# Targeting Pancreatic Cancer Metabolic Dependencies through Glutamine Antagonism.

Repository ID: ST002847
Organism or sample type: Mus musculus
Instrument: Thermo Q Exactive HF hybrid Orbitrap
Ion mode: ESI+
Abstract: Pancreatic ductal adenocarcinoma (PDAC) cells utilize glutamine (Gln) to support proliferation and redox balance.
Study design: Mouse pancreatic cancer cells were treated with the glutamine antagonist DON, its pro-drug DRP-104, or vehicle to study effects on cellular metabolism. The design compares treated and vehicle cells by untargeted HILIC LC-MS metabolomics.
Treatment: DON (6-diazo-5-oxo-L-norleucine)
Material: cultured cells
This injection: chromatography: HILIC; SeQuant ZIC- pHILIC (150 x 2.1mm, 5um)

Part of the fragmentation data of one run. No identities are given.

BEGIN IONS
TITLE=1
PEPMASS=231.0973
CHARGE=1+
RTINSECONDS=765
70.0659 100
78.0688 5
78.0779 8
78.0827 4
78.0895 7
121.9818 5
121.9992 10
122.0077 5
122.0227 6
231.0978 19
END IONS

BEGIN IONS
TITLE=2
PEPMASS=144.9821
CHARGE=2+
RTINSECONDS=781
62.9299 49
78.0652 15
78.0765 14
78.0855 11
121.9668 100
121.9759 13
121.9882 7
121.9989 16
122.0170 18
144.9825 8
END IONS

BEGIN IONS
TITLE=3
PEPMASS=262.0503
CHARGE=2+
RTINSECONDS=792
78.0641 13
78.0865 14
86.0971 34
121.9707 13
121.9906 16
122.0147 13
176.9614 52
202.9771 57
244.0402 14
262.0505 100
END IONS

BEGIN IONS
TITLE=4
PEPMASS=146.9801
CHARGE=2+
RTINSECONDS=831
64.9281 60
78.0674 29
78.0769 30
78.0880 36
121.9683 19
121.9785 14
121.9869 14
121.9967 52
122.0199 33
123.9647 100
END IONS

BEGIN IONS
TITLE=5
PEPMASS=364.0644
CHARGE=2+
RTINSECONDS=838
78.0767 3
78.0817 3
78.0895 4
97.0291 4
110.0351 4
122.0154 5
135.0303 6
152.0567 100
153.0408 14
364.0660 5
END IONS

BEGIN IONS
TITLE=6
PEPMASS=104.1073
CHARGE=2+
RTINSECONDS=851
58.0659 5
60.0816 37
78.0651 8
78.0766 8
78.0859 7
78.1002 3
104.1075 100
121.9725 8
121.9972 10
122.0164 8
END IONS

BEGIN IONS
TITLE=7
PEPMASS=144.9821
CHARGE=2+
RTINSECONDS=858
62.9299 48
78.0660 11
78.0742 8
78.0809 11
78.0851 7
78.0919 8
121.9668 100
121.9931 18
122.0160 12
144.9823 7
END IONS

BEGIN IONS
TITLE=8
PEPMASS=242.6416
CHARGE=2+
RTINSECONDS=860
58.0659 42
78.0733 56
78.0837 61
84.0815 63
88.0399 77
121.9679 64
121.9923 90
122.0121 66
185.1285 52
242.6414 100
END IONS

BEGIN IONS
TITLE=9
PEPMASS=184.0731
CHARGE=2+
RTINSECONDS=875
71.0738 9
78.0640 7
78.0751 7
86.0971 42
98.9846 20
121.9725 8
121.9926 10
122.0176 7
124.9999 27
184.0734 100
END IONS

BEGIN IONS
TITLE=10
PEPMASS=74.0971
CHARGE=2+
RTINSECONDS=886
62.4134 2
74.0972 100
78.0640 11
78.0695 4
78.0770 12
78.0830 4
78.0873 13
78.0977 4
78.1022 3
93.7901 3
END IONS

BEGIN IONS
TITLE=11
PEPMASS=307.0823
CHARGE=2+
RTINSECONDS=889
76.0400 19
78.0618 19
78.0749 19
84.0451 100
121.9665 22
121.9917 28
122.0119 22
130.0501 82
177.0326 20
231.0430 27
END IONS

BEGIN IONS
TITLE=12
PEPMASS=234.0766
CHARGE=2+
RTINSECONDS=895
78.0630 21
78.0745 24
78.0888 20
112.0733 21
121.9710 21
121.9939 36
122.0105 14
144.9930 92
213.6471 10
234.0771 100
END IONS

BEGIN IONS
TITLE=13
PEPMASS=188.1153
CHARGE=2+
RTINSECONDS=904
78.0852 40
84.0450 100
100.5920 56
102.0554 53
121.9907 54
122.0144 42
133.5970 68
165.1128 64
183.1492 64
228.1710 37
END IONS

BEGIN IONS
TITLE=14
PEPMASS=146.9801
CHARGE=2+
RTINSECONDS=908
64.9281 53
78.0744 24
78.0852 25
78.0910 17
121.9749 22
121.9895 34
122.0010 16
122.0106 17
122.0214 19
123.9646 100
END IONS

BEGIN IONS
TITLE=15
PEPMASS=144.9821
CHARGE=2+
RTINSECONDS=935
62.9299 42
78.0645 12
78.0735 5
78.0786 6
78.0847 7
78.0905 9
121.9665 100
121.9918 19
122.0139 12
144.9819 7
END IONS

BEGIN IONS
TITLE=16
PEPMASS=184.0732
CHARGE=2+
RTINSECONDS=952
78.0666 18
78.0801 17
78.0908 18
86.0971 46
98.9846 20
121.9784 13
121.9933 20
122.0058 13
125.0000 29
184.0734 100
END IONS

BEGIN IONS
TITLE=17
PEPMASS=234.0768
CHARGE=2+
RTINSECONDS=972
78.0714 15
78.0776 17
78.0865 14
112.0740 18
121.9680 21
121.9902 27
122.0097 17
144.9931 100
213.6373 9
234.0770 84
END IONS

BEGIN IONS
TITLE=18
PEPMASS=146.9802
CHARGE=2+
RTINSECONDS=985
64.9280 57
78.0616 33
78.0728 30
78.0848 38
121.9440 15
121.9623 23
121.9925 38
122.0061 19
122.0172 14
123.9645 100
END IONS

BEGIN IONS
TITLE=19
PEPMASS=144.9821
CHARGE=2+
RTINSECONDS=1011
62.9299 42
78.0580 4
78.0620 9
78.0741 9
78.0802 15
78.0894 8
121.9667 100
121.9887 12
122.0007 15
122.0182 6
END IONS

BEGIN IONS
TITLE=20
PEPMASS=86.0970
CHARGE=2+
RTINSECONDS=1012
69.0707 9
78.0269 1
78.0624 4
78.0720 5
78.0772 2
78.0846 5
78.0966 2
86.0971 100
93.4594 1
93.7720 1
END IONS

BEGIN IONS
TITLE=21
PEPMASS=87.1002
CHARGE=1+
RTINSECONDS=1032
70.0739 9
78.0319 1
78.0630 5
78.0723 4
78.0779 2
78.0850 5
78.0901 2
78.0972 2
78.1107 1
87.1004 100
END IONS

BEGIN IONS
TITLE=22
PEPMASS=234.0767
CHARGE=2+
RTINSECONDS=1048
78.0614 10
78.0669 7
78.0754 15
78.0863 14
112.0736 21
121.9745 6
121.9901 19
122.0113 11
144.9930 100
234.0771 91
END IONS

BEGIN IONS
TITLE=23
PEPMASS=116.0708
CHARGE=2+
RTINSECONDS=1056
70.0659 100
78.0649 4
78.0753 4
78.0829 2
78.0886 3
108.6701 2
116.0710 14
121.9726 4
121.9928 6
122.0190 3
END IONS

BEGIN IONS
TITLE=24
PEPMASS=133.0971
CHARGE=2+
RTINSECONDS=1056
70.0659 100
78.0628 40
78.0729 31
78.0810 19
78.0856 43
116.0710 22
121.9726 30
121.9911 66
122.0164 37
126.0053 19
END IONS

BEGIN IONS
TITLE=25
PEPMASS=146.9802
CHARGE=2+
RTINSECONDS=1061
64.9281 41
78.0605 24
78.0741 33
78.0851 28
121.9635 12
121.9734 13
121.9887 44
122.0010 16
122.0095 22
123.9646 100
END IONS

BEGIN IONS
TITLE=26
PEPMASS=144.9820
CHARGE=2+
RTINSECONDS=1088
62.9299 45
78.0486 5
78.0641 11
78.0738 15
78.0875 11
121.9665 100
121.9900 22
122.0134 16
126.3135 5
144.9818 6
END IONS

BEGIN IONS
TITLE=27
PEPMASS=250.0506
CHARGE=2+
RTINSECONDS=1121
78.0631 33
78.0794 42
78.0877 46
78.0928 34
121.9774 51
121.9976 70
122.0072 60
122.0131 36
160.9664 69
250.0510 100
END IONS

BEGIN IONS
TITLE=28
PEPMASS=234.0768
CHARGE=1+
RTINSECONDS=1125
78.0671 6
78.0755 8
78.0822 6
78.0866 7
112.0737 18
121.9702 7
121.9978 12
122.0192 8
144.9931 100
234.0771 80
END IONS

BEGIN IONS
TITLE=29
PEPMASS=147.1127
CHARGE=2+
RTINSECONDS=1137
78.0603 25
78.0738 42
78.0849 41
84.0815 100
121.9707 40
121.9862 32
121.9981 30
122.0074 23
122.0173 19
130.0867 16
END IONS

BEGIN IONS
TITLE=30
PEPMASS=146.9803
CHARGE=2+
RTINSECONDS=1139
64.9281 29
78.0650 23
78.0771 17
78.0861 20
84.0815 100
121.9703 23
121.9937 31
122.0111 13
123.9647 67
130.0863 23
END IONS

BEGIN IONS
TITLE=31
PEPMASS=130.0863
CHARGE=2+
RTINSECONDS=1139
56.0504 5
78.0650 8
78.0754 9
78.0845 7
84.0815 100
121.9676 9
121.9896 13
122.0061 5
122.0172 8
130.0865 15
END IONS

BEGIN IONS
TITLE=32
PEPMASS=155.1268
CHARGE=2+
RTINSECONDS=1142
60.0575 4
78.0665 7
78.0778 7
78.0859 8
90.0952 100
121.9714 8
121.9943 12
122.0115 4
137.1036 33
155.1276 5
END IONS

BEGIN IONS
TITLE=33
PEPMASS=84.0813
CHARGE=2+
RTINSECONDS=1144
54.2260 3
56.0503 26
78.0521 3
78.0617 5
78.0673 5
78.0770 9
78.0841 6
78.0897 6
78.0970 3
84.0815 100
END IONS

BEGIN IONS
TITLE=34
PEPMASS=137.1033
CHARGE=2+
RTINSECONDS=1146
60.0575 6
78.0637 8
78.0733 7
78.0857 9
90.0952 100
121.9663 7
121.9848 5
121.9968 8
122.0094 5
137.1036 19
END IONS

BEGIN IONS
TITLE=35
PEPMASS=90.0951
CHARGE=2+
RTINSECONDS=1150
59.0684 4
60.0575 24
70.0662 4
72.0816 20
78.0650 11
78.0734 4
78.0789 9
78.0890 11
78.0990 5
90.0954 100
END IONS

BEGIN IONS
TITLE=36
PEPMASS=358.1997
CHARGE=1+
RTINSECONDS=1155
78.0613 10
78.0654 14
78.0723 14
78.0766 18
78.0902 19
121.9729 16
121.9868 13
121.9949 28
122.0228 16
212.0951 100
END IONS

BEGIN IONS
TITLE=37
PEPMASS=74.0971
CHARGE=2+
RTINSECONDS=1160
74.0972 100
78.0493 5
78.0546 6
78.0621 14
78.0755 11
78.0797 4
78.0859 15
78.0907 4
78.0957 10
82.8408 3
END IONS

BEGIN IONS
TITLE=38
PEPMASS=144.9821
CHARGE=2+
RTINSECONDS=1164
62.9299 50
78.0514 6
78.0606 6
78.0660 9
78.0748 15
78.0864 16
78.0988 8
121.9669 100
121.9950 18
122.0181 11
END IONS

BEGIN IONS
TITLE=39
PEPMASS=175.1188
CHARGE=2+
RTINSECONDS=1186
60.0564 40
70.0659 100
78.0621 19
78.0757 23
78.0853 21
116.0711 42
121.9904 29
130.0977 20
158.0931 18
175.1190 69
END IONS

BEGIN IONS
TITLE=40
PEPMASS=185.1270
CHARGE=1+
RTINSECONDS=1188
64.0509 37
75.0763 100
78.0636 23
78.0847 24
121.9676 19
121.9864 16
121.9976 20
122.0099 19
122.0846 40
185.1273 68
END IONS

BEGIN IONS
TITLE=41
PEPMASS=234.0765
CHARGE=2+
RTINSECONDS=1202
78.0603 23
78.0718 24
78.0824 21
112.0739 21
121.9606 15
121.9837 24
122.0020 15
122.0126 16
144.9931 100
234.0768 82
END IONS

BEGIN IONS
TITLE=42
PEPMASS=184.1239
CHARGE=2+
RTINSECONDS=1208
64.0509 52
74.0730 100
75.0764 65
78.0713 39
78.0862 38
121.0809 43
121.9705 43
121.9933 55
122.0127 43
184.1246 86
END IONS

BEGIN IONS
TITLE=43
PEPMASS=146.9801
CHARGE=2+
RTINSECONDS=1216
64.9280 51
78.0573 22
78.0632 22
78.0726 31
78.0765 33
78.0894 25
121.9659 38
121.9844 43
122.0080 39
123.9646 100
END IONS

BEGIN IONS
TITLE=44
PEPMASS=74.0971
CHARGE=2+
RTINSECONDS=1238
74.0972 100
78.0474 3
78.0548 3
78.0596 9
78.0672 7
78.0727 8
78.0819 10
78.0924 3
78.0968 3
93.8303 2
END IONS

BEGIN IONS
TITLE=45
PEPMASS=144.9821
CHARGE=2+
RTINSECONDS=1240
62.9299 47
78.0515 7
78.0600 15
78.0749 11
78.0863 10
78.0902 9
121.9665 100
121.9920 17
122.0147 12
122.0226 8
END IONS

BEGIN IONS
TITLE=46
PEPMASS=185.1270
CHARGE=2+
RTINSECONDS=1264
64.0509 45
75.0763 100
78.0622 9
78.0737 10
121.9681 10
121.9919 16
122.0846 42
138.1052 18
167.1037 14
185.1272 67
END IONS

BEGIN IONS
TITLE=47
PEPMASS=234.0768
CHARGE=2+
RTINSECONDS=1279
78.0655 12
78.0786 12
78.0879 12
112.0736 22
121.9773 8
121.9908 13
122.0033 10
122.0219 7
144.9931 100
234.0772 84
END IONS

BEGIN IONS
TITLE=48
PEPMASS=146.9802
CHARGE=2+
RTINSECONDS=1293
64.9280 52
78.0610 25
78.0742 39
78.0829 23
121.9633 22
121.9747 17
121.9876 40
122.0055 25
122.0176 24
123.9647 100
END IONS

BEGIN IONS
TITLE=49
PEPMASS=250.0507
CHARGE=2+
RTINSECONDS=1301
78.0510 31
78.0635 56
78.0803 40
78.0857 44
121.9671 62
121.9918 80
122.0104 58
160.9668 89
213.2623 37
250.0510 100
END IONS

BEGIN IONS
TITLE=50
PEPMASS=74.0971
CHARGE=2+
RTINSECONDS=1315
74.0972 100
78.0415 4
78.0470 3
78.0539 6
78.0651 14
78.0779 10
78.0874 16
78.0970 4
78.1011 4
78.1210 3
END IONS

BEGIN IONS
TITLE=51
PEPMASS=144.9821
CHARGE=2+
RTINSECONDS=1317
62.9298 49
78.0655 12
78.0739 12
78.0799 15
78.0849 10
78.0917 9
121.9661 100
121.9906 18
122.0043 15
122.0123 13
END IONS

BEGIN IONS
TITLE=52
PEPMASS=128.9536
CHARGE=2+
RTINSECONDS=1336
62.9826 24
78.0591 25
78.0644 14
78.0692 17
78.0749 26
78.0821 24
121.9704 25
121.9902 43
122.0153 20
128.9537 100
END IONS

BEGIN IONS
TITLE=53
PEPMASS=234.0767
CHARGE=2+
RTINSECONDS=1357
78.0666 8
78.0762 10
78.0891 10
112.0738 23
121.9689 8
121.9884 5
121.9993 7
122.0125 8
144.9930 100
234.0769 86
END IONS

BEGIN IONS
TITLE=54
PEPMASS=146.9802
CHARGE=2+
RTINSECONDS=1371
64.9280 41
78.0681 30
78.0794 17
78.0890 34
121.9792 24
121.9908 25
122.0017 20
122.0088 18
122.0185 35
123.9645 100
END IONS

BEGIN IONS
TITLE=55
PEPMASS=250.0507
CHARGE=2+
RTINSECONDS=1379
78.0695 23
78.0761 29
78.0815 16
78.0860 17
78.0914 40
121.9754 38
122.0010 49
122.0201 42
160.9670 57
250.0509 100
END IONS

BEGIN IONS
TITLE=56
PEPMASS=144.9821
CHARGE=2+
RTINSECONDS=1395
62.9299 52
78.0688 12
78.0769 13
78.0879 11
78.0943 9
121.9669 100
121.9773 15
121.9931 14
122.0048 12
122.0260 10
END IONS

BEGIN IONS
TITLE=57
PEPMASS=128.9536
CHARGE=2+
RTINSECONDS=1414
62.9825 33
78.0693 14
78.0779 20
78.0826 12
78.0902 22
121.9801 17
121.9975 31
122.0065 13
122.0197 24
128.9538 100
END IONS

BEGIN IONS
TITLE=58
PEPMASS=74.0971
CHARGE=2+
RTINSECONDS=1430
54.2285 4
74.0972 100
78.0583 5
78.0673 14
78.0767 7
78.0821 17
78.0883 9
78.0939 10
78.1051 4
93.7958 4
END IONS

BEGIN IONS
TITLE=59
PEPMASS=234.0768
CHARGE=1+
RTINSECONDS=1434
78.0695 10
78.0838 10
78.0951 9
112.0737 22
121.9829 11
121.9992 12
122.0111 6
122.0213 7
144.9931 100
234.0770 84
END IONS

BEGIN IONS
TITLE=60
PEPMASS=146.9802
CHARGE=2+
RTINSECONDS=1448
64.9280 53
78.0709 29
78.0792 29
78.0860 19
78.0902 31
78.0968 22
121.9742 22
122.0012 57
122.0238 43
123.9647 100
END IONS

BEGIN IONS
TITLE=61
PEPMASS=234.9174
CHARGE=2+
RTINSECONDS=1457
78.0699 7
78.0801 4
78.0857 7
78.0925 8
121.9851 8
122.0050 16
122.0295 8
128.9537 100
144.9930 5
213.6283 5
END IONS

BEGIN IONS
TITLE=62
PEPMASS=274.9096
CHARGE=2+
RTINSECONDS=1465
62.9827 4
78.0714 4
78.0818 5
78.0968 3
121.9976 4
122.0084 3
122.0266 5
128.9537 100
234.9180 8
274.9109 6
END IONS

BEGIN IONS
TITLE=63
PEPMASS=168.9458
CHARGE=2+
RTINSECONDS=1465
78.0707 13
78.0815 14
78.0897 6
78.0955 5
78.1037 7
121.9815 13
122.0034 18
122.0209 8
122.0317 5
128.9537 100
END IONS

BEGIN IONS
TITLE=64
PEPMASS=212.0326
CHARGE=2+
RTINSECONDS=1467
58.0660 69
59.0500 15
72.0815 57
88.0763 20
90.0920 75
122.0012 19
122.0271 15
123.0112 57
168.0686 23
212.0332 100
END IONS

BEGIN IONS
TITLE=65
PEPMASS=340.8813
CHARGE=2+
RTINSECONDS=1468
62.9825 4
78.0823 3
78.0935 2
122.0004 3
122.0251 2
128.9536 100
234.9179 11
252.9283 4
340.8819 26
358.8920 12
END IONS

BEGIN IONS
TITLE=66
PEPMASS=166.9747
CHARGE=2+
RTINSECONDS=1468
78.0704 83
78.0803 56
78.0924 79
78.0974 34
121.9808 75
122.0004 100
122.0104 30
122.0241 86
122.0341 30
166.9745 31
END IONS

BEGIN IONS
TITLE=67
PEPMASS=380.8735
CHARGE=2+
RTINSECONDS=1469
62.9825 4
78.0741 2
78.0842 3
122.0268 3
128.9537 100
234.9175 8
340.8820 29
358.8926 9
380.8744 49
398.8851 12
END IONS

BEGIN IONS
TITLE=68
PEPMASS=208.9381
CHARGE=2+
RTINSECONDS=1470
78.0710 6
78.0820 5
78.0901 5
121.9723 2
121.9842 5
121.9943 3
122.0055 6
122.0213 6
126.0580 3
128.9537 100
END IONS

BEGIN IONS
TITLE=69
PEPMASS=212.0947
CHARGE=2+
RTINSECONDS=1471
58.0660 4
72.0815 4
78.0704 2
78.0804 2
78.0944 2
90.0919 4
122.0249 2
123.0112 4
168.0690 1
212.0951 100
END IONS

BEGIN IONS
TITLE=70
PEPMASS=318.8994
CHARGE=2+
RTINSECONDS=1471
78.0717 39
78.0806 21
78.0863 18
78.0927 36
121.9807 34
121.9990 27
122.0102 36
122.0227 27
128.9537 100
274.9098 44
END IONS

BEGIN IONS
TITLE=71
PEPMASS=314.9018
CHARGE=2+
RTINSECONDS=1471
78.0691 6
78.0882 4
78.0934 8
121.9738 4
122.0067 6
122.0220 6
128.9537 100
234.9181 15
274.9102 44
314.9027 28
END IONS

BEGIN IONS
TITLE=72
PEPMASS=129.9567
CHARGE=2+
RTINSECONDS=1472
62.9826 30
78.0690 12
78.0745 21
78.0847 34
78.0921 13
78.0976 19
121.9836 32
122.0029 42
122.0282 33
129.9571 100
END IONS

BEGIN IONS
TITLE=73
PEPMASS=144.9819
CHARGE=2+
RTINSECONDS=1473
62.9298 47
78.0684 8
78.0739 13
78.0811 16
78.0876 12
78.0970 9
121.9661 100
121.9819 17
122.0063 30
122.0266 20
END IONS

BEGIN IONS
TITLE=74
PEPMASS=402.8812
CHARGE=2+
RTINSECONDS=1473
78.0831 22
78.0936 25
121.9831 19
122.0090 21
122.0303 14
128.9537 100
210.8906 17
234.9181 16
340.8823 70
358.8922 33
END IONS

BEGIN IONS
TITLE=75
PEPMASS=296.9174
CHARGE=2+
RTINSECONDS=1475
78.0576 32
78.0691 65
78.0817 69
78.0907 52
78.0966 45
78.1052 35
121.9817 83
122.0045 100
122.0227 79
128.9535 29
END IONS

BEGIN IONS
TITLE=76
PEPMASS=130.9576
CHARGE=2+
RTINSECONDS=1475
62.9827 32
78.0706 36
78.0827 37
78.0879 20
78.0915 21
78.0970 20
121.9810 39
122.0034 55
122.0219 20
130.9579 100
END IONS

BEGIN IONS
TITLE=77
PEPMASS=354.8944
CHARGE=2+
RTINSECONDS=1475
78.0831 8
121.9809 7
122.0061 12
122.0280 9
128.9537 100
210.9193 8
234.9170 8
274.9101 62
314.9026 48
354.8950 70
END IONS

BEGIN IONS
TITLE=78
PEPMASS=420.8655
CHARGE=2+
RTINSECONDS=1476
78.0930 9
121.9787 9
121.9997 10
122.0264 9
128.9537 100
209.8969 12
340.8816 31
358.8952 9
380.8748 32
420.8669 92
END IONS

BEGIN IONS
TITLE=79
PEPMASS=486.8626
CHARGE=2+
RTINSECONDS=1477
62.9825 5
128.9537 100
340.8817 11
358.8932 2
380.8748 5
446.8459 34
END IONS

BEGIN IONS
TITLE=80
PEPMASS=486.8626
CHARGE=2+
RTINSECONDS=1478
62.9826 6
128.9536 100
340.8819 11
358.8924 3
380.8744 5
446.8460 36
504.8471 2
END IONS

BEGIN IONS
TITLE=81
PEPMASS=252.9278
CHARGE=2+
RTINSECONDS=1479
62.9826 11
78.0713 21
78.0794 25
78.0906 21
121.9743 16
121.9852 10
122.0018 47
122.0243 28
128.9536 100
210.1781 36
END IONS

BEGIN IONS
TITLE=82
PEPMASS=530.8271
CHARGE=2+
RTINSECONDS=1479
62.9826 6
78.0726 7
78.0853 6
78.0946 7
121.9792 7
122.0036 11
128.9537 100
209.9902 9
446.8459 37
486.8387 75
END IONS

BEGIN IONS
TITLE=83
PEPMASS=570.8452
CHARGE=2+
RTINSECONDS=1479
78.0685 11
78.0792 13
78.0850 13
78.0932 18
121.9779 14
121.9989 19
122.0253 18
128.9535 64
209.8966 30
446.8463 100
END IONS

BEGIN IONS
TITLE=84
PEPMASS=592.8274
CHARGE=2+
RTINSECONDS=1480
62.9826 7
78.0705 3
78.0805 3
78.0936 3
122.0080 2
128.9537 100
446.8466 9
486.8392 12
499.8274 4
552.8099 14
END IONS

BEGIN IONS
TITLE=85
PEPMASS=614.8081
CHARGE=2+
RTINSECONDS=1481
78.0709 15
78.0823 14
78.0946 14
108.8913 7
121.9766 8
122.0075 15
122.0213 10
128.9537 100
488.0299 9
552.8109 74
END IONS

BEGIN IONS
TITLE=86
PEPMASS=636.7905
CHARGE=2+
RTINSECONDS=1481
78.0690 8
78.0881 5
78.0911 6
121.9811 10
121.9981 6
122.0222 7
128.9537 100
552.8110 30
592.8029 73
605.7960 8
END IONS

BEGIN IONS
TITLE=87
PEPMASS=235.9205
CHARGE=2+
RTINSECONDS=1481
78.0702 13
78.0806 10
78.0939 15
121.9819 14
122.0011 17
122.0122 8
122.0266 14
128.9537 100
129.9571 98
146.9890 10
END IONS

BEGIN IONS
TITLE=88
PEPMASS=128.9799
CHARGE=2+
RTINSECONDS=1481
61.9747 10
62.9825 100
78.0665 11
78.0782 10
78.0919 15
121.9726 7
121.9836 9
121.9950 11
122.0062 11
122.0233 17
END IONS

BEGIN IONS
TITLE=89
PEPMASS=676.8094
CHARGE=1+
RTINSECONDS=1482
78.0726 12
78.0846 9
78.0936 15
121.9770 9
122.0005 16
122.0116 6
122.0301 12
128.9537 100
552.8101 95
553.3118 6
END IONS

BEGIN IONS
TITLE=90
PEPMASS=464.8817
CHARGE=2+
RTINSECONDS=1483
78.0735 41
78.0849 37
78.0942 71
121.9789 57
122.0013 90
122.0294 59
128.9533 87
301.4757 45
340.8813 100
358.8921 57
END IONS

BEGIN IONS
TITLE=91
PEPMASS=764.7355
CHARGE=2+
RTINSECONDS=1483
78.0723 5
78.0840 4
78.0936 7
121.9837 6
122.0068 7
122.0255 6
128.9536 100
488.0270 4
658.7678 4
764.7390 35
END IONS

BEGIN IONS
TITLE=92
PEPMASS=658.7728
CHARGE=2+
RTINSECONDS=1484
62.9825 6
78.0911 3
121.9750 2
121.9972 3
122.0253 2
128.9536 100
209.8980 4
552.8088 3
658.7744 46
END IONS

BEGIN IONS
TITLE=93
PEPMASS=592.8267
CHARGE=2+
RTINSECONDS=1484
62.9825 5
122.0262 2
128.9536 100
209.8985 2
446.8464 8
486.8390 10
499.8249 3
552.8103 13
END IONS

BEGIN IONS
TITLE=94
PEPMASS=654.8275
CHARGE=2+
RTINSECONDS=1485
78.0842 22
78.0998 17
121.9780 13
121.9979 18
122.0090 24
122.0140 18
128.9537 100
446.8452 29
486.8387 95
499.8286 48
END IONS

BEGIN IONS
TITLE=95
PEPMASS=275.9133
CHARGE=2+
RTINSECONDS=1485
78.0747 9
78.0862 8
78.0949 11
121.9846 11
122.0059 17
122.0249 9
128.9537 100
129.9571 100
235.9209 14
275.9147 15
END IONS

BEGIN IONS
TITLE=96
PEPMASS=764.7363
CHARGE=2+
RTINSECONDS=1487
62.9824 6
78.0720 5
78.0818 7
78.0931 5
121.9803 5
121.9974 5
122.0090 6
128.9537 100
658.7716 5
764.7385 40
END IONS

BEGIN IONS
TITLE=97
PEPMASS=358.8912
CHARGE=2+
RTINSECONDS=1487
78.0663 33
78.0775 27
78.0909 39
121.9768 35
121.9987 50
122.0261 21
128.9537 100
209.8237 57
340.8808 49
358.8924 20
END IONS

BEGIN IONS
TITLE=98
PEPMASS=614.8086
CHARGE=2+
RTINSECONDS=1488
78.0716 8
78.0808 12
78.0935 12
121.9835 8
122.0016 17
122.0261 12
128.9536 100
301.4741 7
488.0092 8
552.8101 87
END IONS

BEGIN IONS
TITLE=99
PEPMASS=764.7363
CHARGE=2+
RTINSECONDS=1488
62.9825 7
78.0679 5
78.0776 5
78.0837 5
121.9818 5
122.0020 10
122.0251 7
128.9536 100
488.0087 4
764.7389 41
END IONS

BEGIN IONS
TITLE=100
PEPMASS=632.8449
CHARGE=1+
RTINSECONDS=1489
78.0713 38
78.0822 44
78.0879 23
121.9793 36
122.0014 54
122.0295 31
128.9537 53
209.8450 43
209.8704 25
446.8456 100
END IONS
